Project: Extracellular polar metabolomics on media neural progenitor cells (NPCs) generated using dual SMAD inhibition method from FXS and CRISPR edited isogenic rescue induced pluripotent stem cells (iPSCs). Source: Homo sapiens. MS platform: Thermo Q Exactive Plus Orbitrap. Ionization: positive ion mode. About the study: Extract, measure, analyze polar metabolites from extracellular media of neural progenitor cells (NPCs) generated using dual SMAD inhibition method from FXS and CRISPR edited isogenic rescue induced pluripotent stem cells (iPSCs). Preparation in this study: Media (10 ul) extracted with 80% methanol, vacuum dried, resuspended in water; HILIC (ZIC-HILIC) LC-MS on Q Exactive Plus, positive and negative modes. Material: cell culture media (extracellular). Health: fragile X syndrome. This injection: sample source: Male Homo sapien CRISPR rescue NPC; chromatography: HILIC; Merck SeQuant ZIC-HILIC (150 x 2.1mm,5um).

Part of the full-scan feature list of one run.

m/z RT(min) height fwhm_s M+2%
479.191 7.60 1.1e5 7 -
348.070 7.60 8.0e4 16 -
178.072 7.60 7.6e4 36 -
219.097 7.60 6.3e4 13 -
82.945 7.60 5.6e4 13 -
239.139 7.62 4.6e5 43 -
310.114 7.62 1.0e5 27 -
151.061 7.62 9.5e4 41 -
215.102 7.62 9.0e4 26 -
140.107 7.62 5.0e4 7 -
220.118 7.62 4.5e4 14 -
174.087 7.65 2.5e5 13 -
347.093 7.65 1.7e5 11 -
159.076 7.65 1.2e5 47 -
428.275 7.65 1.1e5 21 -
381.150 7.65 9.7e4 13 -
313.175 7.65 8.9e4 26 -
257.113 7.65 6.8e4 21 -
403.132 7.65 6.3e4 13 -
80.948 7.67 1.5e5 34 -
172.096 7.67 1.1e5 77 -
136.097 7.67 8.6e4 43 -
196.015 7.67 5.8e4 9 -
169.097 7.69 3.4e5 23 -
201.123 7.69 2.8e5 183 -
204.086 7.69 1.9e5 13 -
316.189 7.69 1.5e5 16 -
416.373 7.69 1.1e5 24 -
233.149 7.69 1.1e5 9 -
171.076 7.69 1.0e5 46 -
247.140 7.69 1.0e5 11 -
234.133 7.69 1.0e5 10 -
114.078 7.69 7.7e4 37 -
176.118 7.72 4.5e5 11 -
197.128 7.72 4.2e5 11 -
183.113 7.72 3.5e5 34 -
187.108 7.72 2.8e5 34 -
166.134 7.72 2.4e5 70 -
167.118 7.72 2.0e5 17 -
212.212 7.72 1.9e5 39 -
